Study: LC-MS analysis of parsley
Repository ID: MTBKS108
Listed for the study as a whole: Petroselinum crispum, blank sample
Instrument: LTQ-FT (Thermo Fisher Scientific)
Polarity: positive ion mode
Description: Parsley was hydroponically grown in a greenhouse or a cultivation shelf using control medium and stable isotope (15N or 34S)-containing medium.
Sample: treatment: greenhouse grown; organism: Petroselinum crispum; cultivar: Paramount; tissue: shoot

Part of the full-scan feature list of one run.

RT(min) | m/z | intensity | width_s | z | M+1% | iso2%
102.33 | 690.6834 | 3.2e4 | 11 | - | - | -
102.35 | 641.2783 | 1.1e5 | 13 | 1 | 24 | 15
102.35 | 531.3030 | 8.8e4 | 11 | 1 | 22 | -
102.35 | 843.0980 | 8.6e4 | 120 | - | - | -
102.35 | 562.9526 | 8.2e4 | 121 | - | - | -
102.35 | 661.3962 | 8.2e4 | 10 | - | - | -
102.35 | 662.3806 | 7.5e4 | 10 | 1 | 30 | -
102.35 | 581.6212 | 7.4e4 | 11 | - | - | -
102.35 | 641.2602 | 7.1e4 | 13 | - | - | -
102.35 | 614.7406 | 7.0e4 | 120 | - | - | -
102.35 | 959.6795 | 6.7e4 | 123 | - | - | -
102.35 | 526.2409 | 6.7e4 | 17 | - | - | -
102.35 | 650.0423 | 6.6e4 | 19 | - | - | -
102.35 | 581.6327 | 6.5e4 | 8 | - | - | -
102.35 | 750.2052 | 6.5e4 | 118 | - | - | -
102.35 | 124.0764 | 6.4e4 | 8 | - | - | -
102.35 | 612.6470 | 6.0e4 | 120 | - | - | -
102.35 | 517.7178 | 5.9e4 | 123 | - | - | -
102.35 | 441.2524 | 5.8e4 | 11 | - | - | -
102.35 | 1120.6138 | 5.6e4 | 120 | - | - | -
102.35 | 1381.3109 | 5.6e4 | 14 | - | - | -
102.35 | 560.3228 | 5.6e4 | 75 | - | - | -
102.35 | 1124.1148 | 5.5e4 | 102 | - | - | -
102.35 | 563.8348 | 5.1e4 | 120 | - | - | -
102.35 | 747.0898 | 5.1e4 | 107 | - | - | -
102.35 | 673.2218 | 4.8e4 | 120 | - | - | -
102.35 | 748.6442 | 4.8e4 | 121 | - | - | -
102.35 | 1105.0652 | 4.6e4 | 14 | - | - | -
102.35 | 480.4820 | 4.3e4 | 13 | - | - | -
102.35 | 690.6686 | 4.2e4 | 17 | - | - | -
102.35 | 841.1269 | 4.2e4 | 122 | - | - | -
102.35 | 1348.9208 | 4.0e4 | 42 | - | - | -
102.35 | 481.1345 | 3.7e4 | 118 | - | - | -
102.35 | 623.2329 | 3.7e4 | 13 | - | - | -
102.35 | 520.4637 | 3.6e4 | 92 | 2 | 62 | -
102.35 | 847.0676 | 3.6e4 | 95 | - | - | -
102.35 | 676.4328 | 3.5e4 | 10 | - | - | -
102.35 | 552.5529 | 3.4e4 | 15 | - | - | -
102.35 | 517.3457 | 3.4e4 | 109 | - | - | -
102.35 | 1004.6100 | 3.4e4 | 21 | - | - | -
102.35 | 442.0352 | 3.3e4 | 29 | - | - | -
102.35 | 482.1016 | 3.2e4 | 121 | - | - | -
102.35 | 610.5678 | 3.1e4 | 95 | - | - | -
102.35 | 966.1219 | 3.0e4 | 80 | - | - | -
102.35 | 1343.8838 | 2.9e4 | 109 | - | - | -
102.35 | 751.7725 | 2.9e4 | 67 | - | - | -
102.35 | 442.0441 | 2.9e4 | 14 | - | - | -
102.38 | 625.3051 | 1.2e5 | 13 | 1 | 25 | -
102.38 | 967.4212 | 5.9e4 | 122 | - | - | -
102.38 | 736.7082 | 4.4e4 | 7 | - | - | -
102.38 | 675.7508 | 4.2e4 | 120 | - | - | -
102.38 | 620.4061 | 4.1e4 | 13 | 1 | 44 | 26
102.38 | 520.7151 | 3.7e4 | 123 | - | - | -
102.41 | 526.2301 | 6.0e4 | 13 | - | - | -
102.41 | 480.4741 | 4.6e4 | 17 | - | - | -
102.41 | 552.5413 | 3.9e4 | 13 | - | - | -
102.44 | 764.5404 | 9.5e4 | 53 | 1 | 48 | -
102.44 | 665.4624 | 2.8e4 | 22 | - | - | -
102.47 | 694.4980 | 7.4e4 | 8 | - | - | -
102.47 | 1030.6241 | 6.3e4 | 9 | 1 | 65 | -
102.47 | 708.5130 | 6.0e4 | 8 | - | - | -
102.47 | 1343.9372 | 5.6e4 | 8 | - | - | -
102.47 | 1381.2583 | 4.5e4 | 17 | - | - | -
102.47 | 763.5191 | 4.1e4 | 6 | - | - | -
102.47 | 721.5088 | 3.1e4 | 6 | - | - | -
102.47 | 1004.5851 | 2.8e4 | 27 | - | - | -
102.50 | 526.2170 | 6.0e4 | 23 | - | - | -
102.50 | 650.0251 | 5.9e4 | 17 | - | - | -
102.50 | 736.6944 | 4.5e4 | 24 | - | - | -
102.50 | 480.4599 | 4.2e4 | 31 | - | - | -
102.50 | 552.5273 | 3.4e4 | 26 | - | - | -
102.50 | 442.0243 | 2.8e4 | 26 | - | - | -
102.52 | 866.5444 | 5.2e4 | 7 | 1 | 74 | -
102.56 | 600.2721 | 6.3e4 | 11 | - | - | -
102.56 | 576.3684 | 4.2e4 | 15 | 1 | 39 | 42
102.56 | 1105.0145 | 3.1e4 | 12 | - | - | -
102.59 | 577.3275 | 1.4e5 | 13 | - | - | -
102.59 | 470.2632 | 7.4e4 | 8 | - | - | -
102.59 | 581.2667 | 6.9e4 | 15 | 1 | 16 | -
102.59 | 526.2234 | 3.8e4 | 12 | - | - | -
102.59 | 846.0721 | 3.4e4 | 120 | - | - | -
102.59 | 618.3540 | 3.3e4 | 11 | - | - | -
102.59 | 480.4919 | 3.2e4 | 118 | - | - | -
102.59 | 480.4624 | 3.2e4 | 6 | - | - | -
102.62 | 617.3698 | 1.1e5 | 9 | - | - | -
102.62 | 577.3587 | 1.1e5 | 13 | 1 | 17 | -
102.62 | 632.4061 | 8.4e4 | 11 | 1 | 24 | -
102.62 | 559.3165 | 8.4e4 | 11 | - | - | -
102.62 | 520.3386 | 2.7e4 | 138 | - | - | -
102.64 | 581.5891 | 6.4e4 | 8 | - | - | -
102.64 | 590.3416 | 5.7e4 | 13 | 1 | 41 | -
102.64 | 397.2259 | 4.7e4 | 13 | - | - | -
102.64 | 480.4456 | 4.2e4 | 10 | - | - | -
102.64 | 552.5103 | 3.8e4 | 11 | - | - | -
102.64 | 659.3809 | 3.5e4 | 9 | - | - | -
102.67 | 581.5733 | 5.9e4 | 6 | - | - | -
102.67 | 526.1872 | 5.2e4 | 11 | - | - | -
102.67 | 1127.6381 | 4.6e4 | 107 | - | - | -
102.67 | 613.8816 | 3.7e4 | 8 | - | - | -
102.67 | 552.4945 | 3.2e4 | 6 | - | - | -
102.70 | 1104.9729 | 3.8e4 | 19 | - | - | -
102.73 | 607.2566 | 7.2e4 | 12 | 1 | 38 | -
102.73 | 986.5975 | 5.3e4 | 21 | 1 | 71 | -
102.73 | 736.6761 | 4.0e4 | 21 | - | - | -
102.73 | 690.6368 | 3.9e4 | 20 | - | - | -
102.75 | 352.3214 | 1.1e5 | 11 | 1 | 22 | -
102.75 | 728.4961 | 7.4e4 | 9 | 1 | 39 | -
102.75 | 694.4981 | 6.0e4 | 6 | 1 | 52 | -
102.75 | 708.5131 | 5.0e4 | 6 | - | - | -
102.75 | 763.5193 | 4.1e4 | 6 | - | - | -
102.75 | 1342.9343 | 3.6e4 | 6 | 1 | 81 | -
102.75 | 721.5090 | 2.8e4 | 6 | - | - | -
102.77 | 866.5446 | 5.2e4 | 9 | - | - | -
102.77 | 822.5397 | 3.4e4 | 6 | 1 | 46 | -
102.80 | 526.1972 | 7.3e4 | 17 | - | - | -
102.80 | 650.0018 | 6.9e4 | 17 | - | - | -
102.82 | 581.5810 | 8.3e4 | 12 | - | - | -
102.82 | 613.8923 | 6.0e4 | 17 | - | - | -
102.82 | 480.4397 | 5.4e4 | 19 | - | - | -
102.82 | 736.6651 | 5.1e4 | 22 | - | - | -
102.82 | 1381.2050 | 5.0e4 | 16 | - | - | -
102.82 | 963.4997 | 4.9e4 | 16 | 1 | 42 | -
102.82 | 690.6251 | 4.9e4 | 22 | - | - | -
102.82 | 552.5039 | 4.3e4 | 9 | - | - | -
102.82 | 442.0049 | 3.4e4 | 9 | - | - | -
102.82 | 849.9931 | 3.4e4 | 17 | - | - | -
102.82 | 839.1656 | 3.0e4 | 96 | - | - | -
102.85 | 942.5705 | 1.2e5 | 14 | 1 | 50 | 20
102.85 | 581.5680 | 7.6e4 | 16 | - | - | -
102.85 | 561.3434 | 4.9e4 | 12 | - | - | -
102.85 | 560.3216 | 4.3e4 | 24 | - | - | -
102.85 | 483.0726 | 3.9e4 | 121 | - | - | -
102.85 | 441.9979 | 3.7e4 | 14 | - | - | -
102.85 | 677.0225 | 3.7e4 | 123 | - | - | -
102.85 | 519.2123 | 3.0e4 | 18 | - | - | -
102.85 | 1354.0023 | 3.0e4 | 19 | - | - | -
102.85 | 611.6055 | 2.9e4 | 120 | - | - | -
102.87 | 443.2497 | 1.3e5 | 11 | 1 | 18 | -
102.87 | 588.3790 | 1.3e5 | 14 | 1 | 21 | -
102.87 | 615.3533 | 6.1e4 | 11 | - | - | -
102.87 | 353.1992 | 4.6e4 | 8 | - | - | -
102.87 | 106.4651 | 3.8e4 | 13 | - | - | -
102.87 | 442.0094 | 3.3e4 | 8 | - | - | -
102.87 | 556.2412 | 2.9e4 | 11 | - | - | -
102.90 | 585.3429 | 1.4e5 | 11 | 1 | 27 | -
102.90 | 616.3547 | 6.5e4 | 11 | 1 | 24 | -
102.90 | 546.3185 | 5.8e4 | 16 | - | - | -
102.90 | 536.3130 | 5.3e4 | 11 | 1 | 26 | -
102.90 | 537.2446 | 4.8e4 | 14 | 1 | 26 | -
102.90 | 518.8377 | 3.4e4 | 120 | - | - | -
102.90 | 616.3381 | 3.0e4 | 11 | - | - | -
102.93 | 573.3428 | 1.0e5 | 13 | - | - | -
102.93 | 535.3105 | 8.4e4 | 14 | 1 | 34 | -
102.93 | 540.2662 | 3.0e4 | 13 | 1 | 27 | -
102.96 | 581.6078 | 5.1e4 | 13 | - | - | -
102.96 | 650.0309 | 4.6e4 | 10 | - | - | -
102.96 | 526.2167 | 4.2e4 | 18 | - | - | -
102.96 | 736.6884 | 3.7e4 | 13 | - | - | -
102.96 | 850.0207 | 2.8e4 | 13 | - | - | -
102.99 | 613.9214 | 3.4e4 | 18 | - | - | -
102.99 | 480.4648 | 3.0e4 | 8 | - | - | -
103.01 | 690.6460 | 3.4e4 | 17 | - | - | -
103.04 | 522.3589 | 8.1e4 | 8 | 1 | 31 | -
103.04 | 1003.6092 | 6.9e4 | 8 | 1 | 97 | -
103.04 | 473.3056 | 6.8e4 | 8 | 1 | 38 | -
103.04 | 1170.7923 | 4.9e4 | 8 | 1 | 86 | 32
103.04 | 650.0201 | 4.4e4 | 15 | - | - | -
103.04 | 1175.7478 | 3.5e4 | 8 | 1 | 112 | -
103.04 | 613.9077 | 3.5e4 | 16 | - | - | -
103.04 | 397.2374 | 2.9e4 | 6 | - | - | -
103.04 | 480.4522 | 2.8e4 | 33 | - | - | -
103.07 | 529.2723 | 8.8e4 | 8 | 1 | 21 | -
103.07 | 536.3744 | 4.7e4 | 8 | 1 | 34 | -
103.07 | 694.4977 | 4.1e4 | 9 | 1 | 58 | -
103.07 | 763.5192 | 3.2e4 | 12 | 1 | 49 | -
103.07 | 708.5126 | 2.8e4 | 9 | 1 | 62 | -
103.12 | 555.3114 | 8.8e4 | 10 | 1 | 41 | -
103.12 | 503.3033 | 6.9e4 | 6 | - | - | -
103.12 | 919.4723 | 6.1e4 | 17 | 1 | 56 | 26
103.14 | 581.5843 | 5.9e4 | 7 | - | - | -
103.14 | 526.1972 | 5.4e4 | 16 | - | - | -
103.14 | 650.0033 | 5.3e4 | 14 | - | - | -
103.14 | 491.2836 | 3.9e4 | 11 | - | - | -
103.14 | 480.4445 | 3.9e4 | 24 | - | - | -
103.14 | 492.2841 | 3.2e4 | 15 | - | - | -
103.14 | 822.5387 | 3.1e4 | 9 | - | - | -
103.16 | 493.2225 | 3.9e4 | 15 | - | - | -
103.16 | 489.2659 | 3.5e4 | 8 | - | - | -
103.19 | 510.2171 | 1.1e5 | 13 | - | - | -
103.19 | 399.2233 | 1.1e5 | 11 | 1 | 20 | -
103.19 | 555.3320 | 6.4e4 | 11 | - | - | -
103.19 | 509.2086 | 4.9e4 | 15 | - | - | -
103.19 | 1104.9732 | 3.9e4 | 20 | - | - | -
103.19 | 571.3274 | 3.6e4 | 11 | - | - | -
103.22 | 541.3164 | 7.2e4 | 11 | 1 | 24 | -
103.22 | 529.3164 | 5.8e4 | 11 | 1 | 22 | -
103.22 | 491.2846 | 5.1e4 | 9 | - | - | -
103.22 | 559.3305 | 4.7e4 | 13 | - | - | -
103.22 | 560.3209 | 4.2e4 | 21 | - | - | -
103.22 | 309.1730 | 3.5e4 | 10 | - | - | -
103.25 | 544.3526 | 1.0e5 | 16 | 1 | 24 | 11
103.25 | 517.3253 | 9.4e4 | 13 | 1 | 10 | -
103.25 | 581.2978 | 7.7e4 | 12 | 1 | 14 | -
103.25 | 526.1895 | 5.9e4 | 10 | - | - | -
103.25 | 502.2945 | 5.4e4 | 15 | - | - | -
103.25 | 613.8850 | 4.3e4 | 9 | - | - | -
103.25 | 480.4343 | 4.2e4 | 13 | - | - | -
103.25 | 690.6181 | 3.7e4 | 15 | - | - | -
103.25 | 552.4992 | 3.4e4 | 10 | - | - | -
103.25 | 849.9850 | 3.1e4 | 7 | - | - | -
103.28 | 875.4466 | 6.9e4 | 10 | 1 | 41 | -
103.28 | 597.2722 | 4.9e4 | 14 | - | - | -
103.28 | 859.4719 | 3.0e4 | 16 | 1 | 41 | -
103.31 | 488.3021 | 9.1e4 | 7 | - | - | -
103.31 | 563.2665 | 7.0e4 | 16 | 1 | 37 | -
103.37 | 491.3164 | 7.8e4 | 11 | - | - | -
103.37 | 616.4150 | 6.3e4 | 13 | - | - | -
103.37 | 513.2982 | 4.3e4 | 11 | - | - | -
103.37 | 581.5647 | 3.0e4 | 11 | - | - | -
103.44 | 1381.2116 | 2.7e4 | 13 | - | - | -
103.46 | 639.4030 | 1.3e5 | 16 | 1 | 44 | 13
103.46 | 649.9871 | 3.4e4 | 21 | - | - | -
103.49 | 655.3774 | 4.7e4 | 18 | - | - | -
103.52 | 633.4164 | 3.5e4 | 49 | 1 | 58 | -
103.54 | 617.4052 | 5.4e4 | 20 | 1 | 35 | -
103.54 | 450.2177 | 4.2e4 | 10 | 1 | 25 | -
103.54 | 480.4478 | 3.1e4 | 47 | - | - | -
103.57 | 472.2947 | 1.1e5 | 14 | 1 | 19 | 14
103.57 | 581.5917 | 4.8e4 | 22 | - | - | -
103.57 | 500.3263 | 4.6e4 | 14 | - | - | -
103.57 | 526.2052 | 3.8e4 | 18 | - | - | -
103.57 | 600.3807 | 3.4e4 | 11 | - | - | -
103.57 | 613.9040 | 3.2e4 | 15 | - | - | -
103.57 | 736.6823 | 3.1e4 | 11 | - | - | -
103.57 | 1381.2284 | 2.9e4 | 21 | - | - | -
103.57 | 355.1970 | 2.7e4 | 9 | - | - | -
103.60 | 514.3056 | 8.8e4 | 14 | 1 | 20 | 10
103.60 | 444.2546 | 8.7e4 | 14 | 1 | 11 | 9
103.60 | 337.1865 | 5.8e4 | 14 | - | - | -
103.60 | 526.1999 | 3.6e4 | 31 | - | - | -
103.60 | 466.1915 | 3.6e4 | 14 | - | - | -
103.60 | 486.2739 | 3.3e4 | 10 | - | - | -
103.60 | 444.2714 | 3.2e4 | 12 | 1 | 20 | 69
103.60 | 205.1953 | 3.2e4 | 15 | - | - | -
103.60 | 831.4200 | 3.1e4 | 15 | 1 | 48 | -
103.63 | 533.3142 | 3.5e4 | 16 | - | - | -
103.63 | 444.2450 | 2.9e4 | 16 | 1 | 22 | 28
103.66 | 601.4274 | 7.2e4 | 18 | - | - | -
103.73 | 611.1841 | 3.2e4 | 42 | - | - | -
103.73 | 613.8983 | 2.9e4 | 57 | - | - | -
103.79 | 746.5223 | 5.0e4 | 23 | 1 | 56 | -
103.79 | 581.5724 | 2.9e4 | 19 | - | - | -
103.82 | 610.1850 | 9.6e4 | 42 | - | - | -
103.88 | 581.5573 | 3.4e4 | 11 | - | - | -
103.88 | 526.1711 | 3.1e4 | 14 | - | - | -
103.88 | 649.9746 | 2.9e4 | 11 | - | - | -
103.91 | 661.4115 | 5.8e4 | 31 | - | - | -
103.91 | 645.4161 | 4.0e4 | 41 | - | - | -
103.94 | 565.4051 | 1.0e5 | 15 | 1 | 36 | 10
103.94 | 597.3953 | 2.8e4 | 11 | 1 | 29 | -
103.94 | 649.4107 | 2.7e4 | 46 | 1 | 54 | -
103.97 | 602.4296 | 6.7e4 | 15 | 1 | 24 | -
104.00 | 581.6077 | 3.8e4 | 31 | - | - | -
104.00 | 516.9727 | 2.8e4 | 69 | - | - | -
104.04 | 581.5789 | 4.3e4 | 14 | - | - | -
104.04 | 649.9956 | 3.7e4 | 25 | - | - | -
104.04 | 526.1911 | 3.6e4 | 25 | - | - | -
104.04 | 736.6587 | 2.8e4 | 17 | - | - | -
104.04 | 613.8845 | 2.8e4 | 25 | - | - | -
104.07 | 400.2369 | 4.2e4 | 14 | - | - | -
104.11 | 722.4370 | 1.2e5 | 16 | 1 | 40 | 7
104.17 | 650.0339 | 3.4e4 | 21 | - | - | -
104.20 | 808.5580 | 4.8e4 | 15 | 1 | 50 | -
104.20 | 581.6147 | 3.4e4 | 9 | - | - | -
104.26 | 459.3262 | 3.4e4 | 13 | - | - | -
104.33 | 931.5417 | 5.4e4 | 25 | 1 | 49 | 16
104.33 | 947.5156 | 3.6e4 | 20 | 1 | 41 | -
104.33 | 581.5992 | 3.1e4 | 15 | - | - | -
104.39 | 678.4109 | 5.4e4 | 16 | 1 | 28 | 11
104.42 | 505.3207 | 7.8e4 | 18 | 1 | 34 | 6
104.42 | 585.4523 | 3.6e4 | 16 | 1 | 40 | -
104.46 | 487.3214 | 1.2e5 | 16 | 1 | 34 | 5
104.46 | 411.2535 | 6.6e4 | 16 | - | - | -
104.46 | 1047.6150 | 6.6e4 | 12 | 1 | 66 | 27
104.46 | 522.3587 | 6.4e4 | 16 | 1 | 37 | -
104.46 | 606.4163 | 5.4e4 | 14 | 1 | 42 | -
104.46 | 563.3853 | 5.0e4 | 18 | 1 | 35 | -
104.46 | 393.2429 | 4.7e4 | 14 | 1 | 29 | -
104.46 | 526.2101 | 3.3e4 | 23 | - | - | -
104.46 | 650.0211 | 3.1e4 | 27 | - | - | -
104.46 | 592.4009 | 3.1e4 | 14 | 1 | 56 | -
104.49 | 527.3020 | 3.8e4 | 20 | 1 | 33 | -
104.53 | 581.5869 | 3.5e4 | 24 | - | - | -
104.53 | 526.1992 | 3.3e4 | 16 | - | - | -
104.59 | 565.4050 | 3.5e4 | 16 | 1 | 46 | -
104.66 | 584.4180 | 5.0e4 | 20 | 1 | 14 | -
104.66 | 371.2220 | 2.8e4 | 14 | - | - | -
104.82 | 581.5763 | 3.1e4 | 23 | - | - | -
104.86 | 806.5421 | 6.5e4 | 17 | 1 | 47 | 12
104.86 | 282.2793 | 2.8e4 | 14 | - | - | -
104.96 | 507.3471 | 1.2e5 | 10 | - | - | -
105.07 | 532.3152 | 5.4e4 | 13 | - | - | -
105.07 | 488.2892 | 4.8e4 | 11 | - | - | -
105.12 | 354.3183 | 2.8e4 | 7 | - | - | -
105.15 | 333.0140 | 3.3e4 | 8 | - | - | -
105.15 | 748.1021 | 3.3e4 | 9 | 1 | 21 | 35
105.18 | 745.0933 | 1.4e5 | 9 | 1 | 37 | -
105.18 | 613.0511 | 4.0e4 | 8 | 1 | 23 | -
105.71 | 651.1544 | 9.3e4 | 18 | 1 | 27 | 5
